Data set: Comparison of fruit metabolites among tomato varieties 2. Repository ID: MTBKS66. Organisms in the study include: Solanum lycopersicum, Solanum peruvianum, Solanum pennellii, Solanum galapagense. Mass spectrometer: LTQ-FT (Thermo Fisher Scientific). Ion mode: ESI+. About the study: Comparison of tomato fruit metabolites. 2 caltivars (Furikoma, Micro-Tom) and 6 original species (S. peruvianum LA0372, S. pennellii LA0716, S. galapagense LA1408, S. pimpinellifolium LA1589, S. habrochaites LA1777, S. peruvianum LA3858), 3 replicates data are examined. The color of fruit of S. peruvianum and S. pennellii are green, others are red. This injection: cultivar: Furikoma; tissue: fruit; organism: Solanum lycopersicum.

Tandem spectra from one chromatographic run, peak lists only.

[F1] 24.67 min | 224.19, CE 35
  207.13 1.00
  182.97 0.52
  208.23 0.33
  197.05 0.22
  196.04 0.19
  181.76 0.17
  205.92 0.14
  178.13 0.14
  180.82 0.13
  188.00 0.13
  198.99 0.10
  187.10 0.09
  153.15 0.09
  168.06 0.07
  192.98 0.07
  189.07 0.05
  203.18 0.05
  113.99 0.05
  195.29 0.04
  210.22 0.04
  121.24 0.04
  154.11 0.03
  214.88 0.03
  224.36 0.03
  152.16 0.02
  131.98 0.02
  160.18 0.02
  161.08 0.02

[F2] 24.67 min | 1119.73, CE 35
  1057.62 1.00
  1088.57 0.59

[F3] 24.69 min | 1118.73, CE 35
  1033.01 1.00
  793.54 0.54
  680.17 0.38
  707.94 0.32
  956.50 0.28
  723.37 0.14

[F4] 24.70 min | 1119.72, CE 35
  469.27 1.00
  1045.59 0.82
  887.36 0.46
  1101.24 0.38
  962.95 0.33

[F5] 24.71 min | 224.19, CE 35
  207.16 1.00
  196.81 0.63
  182.97 0.48
  208.14 0.41
  178.16 0.23
  206.08 0.18
  195.67 0.15
  188.07 0.12
  198.95 0.12
  161.09 0.11
  215.19 0.11
  190.12 0.11
  210.33 0.10
  68.89 0.08
  188.94 0.08
  177.07 0.07
  150.37 0.07
  158.97 0.07
  192.31 0.06
  175.01 0.05
  212.34 0.05
  193.01 0.05
  113.97 0.04
  197.97 0.04
  160.08 0.04
  167.91 0.03
  142.06 0.03
  123.98 0.03

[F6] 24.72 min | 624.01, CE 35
  411.29 1.00
  379.36 0.34
  189.08 0.34
  412.29 0.33
  591.08 0.30
  605.22 0.22
  591.89 0.18
  426.81 0.15
  413.40 0.13
  448.30 0.12
  533.82 0.11
  381.14 0.11
  195.15 0.11
  410.57 0.10
  221.36 0.08
  436.12 0.08
  427.45 0.08
  190.00 0.08
  280.30 0.06
  609.52 0.06
  350.04 0.05
  401.81 0.04
  380.04 0.04
  397.33 0.04
  395.26 0.04
  452.07 0.04
  364.51 0.04
  404.55 0.03

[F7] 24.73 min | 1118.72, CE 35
  1035.34 1.00
  670.88 0.15

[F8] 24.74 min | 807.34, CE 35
  775.21 1.00
  757.23 0.89
  789.14 0.62
  739.27 0.12
  652.23 0.10
  613.36 0.10
  684.22 0.10
  666.27 0.09
  645.23 0.08
  721.17 0.08
  731.25 0.05
  634.15 0.05
  695.28 0.05
  608.17 0.03
  636.18 0.03
  771.05 0.03
  753.24 0.03
  622.22 0.03
  761.31 0.02
  743.11 0.02
  592.30 0.02
  595.12 0.02
  729.20 0.02
  703.09 0.02
  612.64 0.02
  604.10 0.02
  648.30 0.01
  654.26 0.01

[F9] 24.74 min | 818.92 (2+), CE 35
  786.39 1.00
  787.06 0.85
  736.26 0.69
  1164.51 0.58
  778.65 0.56
  737.00 0.55
  679.87 0.49
  777.84 0.47
  800.99 0.38
  680.50 0.34
  1165.53 0.29
  1065.46 0.26
  665.83 0.19
  744.56 0.18
  1221.41 0.18
  1066.50 0.17
  1222.58 0.16
  687.98 0.15
  722.76 0.15
  472.30 0.14
  994.40 0.13
  802.02 0.13
  666.56 0.13
  1166.60 0.12
  571.25 0.12
  808.40 0.11
  1358.64 0.10
  642.40 0.09

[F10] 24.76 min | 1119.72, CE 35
  965.44 1.00
  1099.73 0.34
  831.32 0.10

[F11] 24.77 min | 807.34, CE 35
  775.19 1.00
  757.21 0.47
  789.17 0.33
  613.17 0.19
  645.09 0.15
  652.29 0.11
  684.13 0.08
  739.27 0.08
  731.30 0.04
  721.27 0.04
  666.20 0.04
  634.24 0.04
  695.21 0.03
  771.20 0.03
  608.32 0.02
  636.43 0.02
  522.18 0.02
  761.36 0.02
  753.23 0.01
  685.23 0.01
  595.16 0.01
  713.23 0.01
  667.22 0.01
  616.24 0.01
  490.19 0.01
  654.28 0.01
  592.13 0.01
  622.15 0.01

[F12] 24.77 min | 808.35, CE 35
  776.27 1.00
  758.19 0.44
  790.11 0.32
  614.23 0.20
  646.28 0.10
  653.33 0.08
  685.32 0.08
  740.22 0.05
  722.16 0.04
  780.40 0.04
  645.33 0.03
  667.24 0.03
  772.29 0.03
  731.84 0.03
  635.22 0.02
  652.32 0.02
  613.16 0.02
  757.14 0.02
  732.48 0.02
  523.20 0.02
  696.27 0.01
  714.12 0.01
  596.34 0.01
  573.39 0.01
  593.43 0.01
  744.16 0.01
  730.25 0.01
  684.19 0.01

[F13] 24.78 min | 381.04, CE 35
  312.96 1.00
  312.05 0.38

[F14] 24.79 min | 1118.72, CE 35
  957.22 1.00
  1008.47 0.83
  961.94 0.61
  500.18 0.54
  699.16 0.40
  741.28 0.12

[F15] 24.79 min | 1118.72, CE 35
  880.41 1.00
  1099.06 0.65
  1091.86 0.48
  759.63 0.33
  783.44 0.32
  371.21 0.28

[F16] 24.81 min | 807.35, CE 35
  775.16 1.00
  613.20 0.33
  645.09 0.18
  757.14 0.18
  789.14 0.11
  684.13 0.07
  652.34 0.06
  739.29 0.02
  634.24 0.02
  522.25 0.02
  731.28 0.02
  721.22 0.01
  595.14 0.01
  771.16 0.01
  448.13 0.01
  492.27 0.01

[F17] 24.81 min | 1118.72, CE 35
  963.07 1.00
  1100.33 0.55
  773.57 0.39
  1029.80 0.15

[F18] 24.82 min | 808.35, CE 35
  776.19 1.00
  614.19 0.27
  646.29 0.14
  758.12 0.11
  790.18 0.09
  613.28 0.08
  685.25 0.06
  645.36 0.04
  653.27 0.03
  740.18 0.03
  732.15 0.02
  596.27 0.02
  461.19 0.02
  449.17 0.01
  652.54 0.01
  780.45 0.01
  635.29 0.01
  491.19 0.01
  684.30 0.01

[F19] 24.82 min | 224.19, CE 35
  207.18 1.00
  208.22 0.92
  183.09 0.74
  206.13 0.56
  198.82 0.48
  197.15 0.27
  196.42 0.18
  213.06 0.18
  159.16 0.12
  141.08 0.11
  178.17 0.11
  201.11 0.09
  188.95 0.09
  162.09 0.08
  142.14 0.07
  126.12 0.07
  123.88 0.07
  189.76 0.06
  125.39 0.06
  160.93 0.06
  193.07 0.06
  167.24 0.05
  208.98 0.05
  121.07 0.04
  210.02 0.04
  184.23 0.03
  156.32 0.03
  145.81 0.03

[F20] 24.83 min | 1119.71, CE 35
  1011.56 1.00
  1119.83 0.17

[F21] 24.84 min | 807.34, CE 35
  775.17 1.00
  613.21 0.31
  645.15 0.15
  757.22 0.07
  684.20 0.05
  652.24 0.05
  789.20 0.04
  490.18 0.02
  595.23 0.01
  522.23 0.01
  739.34 0.01

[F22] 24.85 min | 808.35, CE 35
  776.19 1.00
  614.27 0.26
  646.29 0.13
  775.51 0.09
  613.30 0.06
  758.20 0.05
  653.22 0.05
  685.17 0.04
  790.22 0.04
  645.30 0.04
  780.48 0.01
  491.30 0.01
  523.18 0.01
  635.05 0.01
  732.01 0.01

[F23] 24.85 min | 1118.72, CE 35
  1100.18 1.00
  995.25 0.97
  990.28 0.93
  930.63 0.25
  1074.66 0.23
  635.08 0.21

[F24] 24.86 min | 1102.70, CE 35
  666.34 1.00
  665.27 0.72
  1084.51 0.53
  1044.43 0.36
  647.29 0.25
  648.34 0.25
  486.28 0.18
  485.30 0.17
  892.20 0.12
  607.44 0.09
  893.31 0.08
  971.46 0.07
  487.27 0.07
  834.23 0.07
  504.36 0.07
  339.23 0.06
  608.42 0.05
  989.58 0.05
  874.12 0.05
  746.55 0.04
  457.46 0.04
  357.34 0.03
  392.24 0.03
  599.29 0.02
  876.19 0.02
  537.29 0.02
  1074.19 0.02
  536.33 0.02

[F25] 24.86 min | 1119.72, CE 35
  738.71 1.00
  861.62 0.25

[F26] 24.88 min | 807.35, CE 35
  775.27 1.00
  613.22 0.28
  645.11 0.14
  757.17 0.06
  684.23 0.06
  789.13 0.05
  652.21 0.05
  522.19 0.01
  490.27 0.01
  595.17 0.01
  739.26 0.01

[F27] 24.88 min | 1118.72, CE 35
  797.69 1.00
  750.55 0.88
  1089.03 0.54

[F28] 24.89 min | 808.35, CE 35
  776.15 1.00
  614.27 0.24
  646.16 0.12
  758.13 0.09
  790.15 0.07
  613.21 0.06
  653.15 0.05
  685.07 0.04
  652.39 0.02
  645.16 0.02
  780.42 0.02
  491.21 0.01
  740.07 0.01

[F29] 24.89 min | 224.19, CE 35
  207.09 1.00
  208.10 0.40
  206.09 0.27
  196.90 0.19
  177.98 0.16
  160.83 0.12
  182.97 0.12
  196.13 0.11
  197.90 0.08
  192.99 0.08
  153.27 0.05
  187.93 0.04
  189.08 0.04
  181.84 0.04
  179.90 0.04
  209.84 0.04
  199.13 0.03
  186.89 0.02
  201.03 0.02
  169.04 0.02
  168.13 0.02
  143.25 0.02
  124.33 0.02
  190.00 0.02
  149.16 0.01
  194.79 0.01
  121.12 0.01

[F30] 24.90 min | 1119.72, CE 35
  1004.39 1.00
  528.73 0.37
  1087.34 0.21
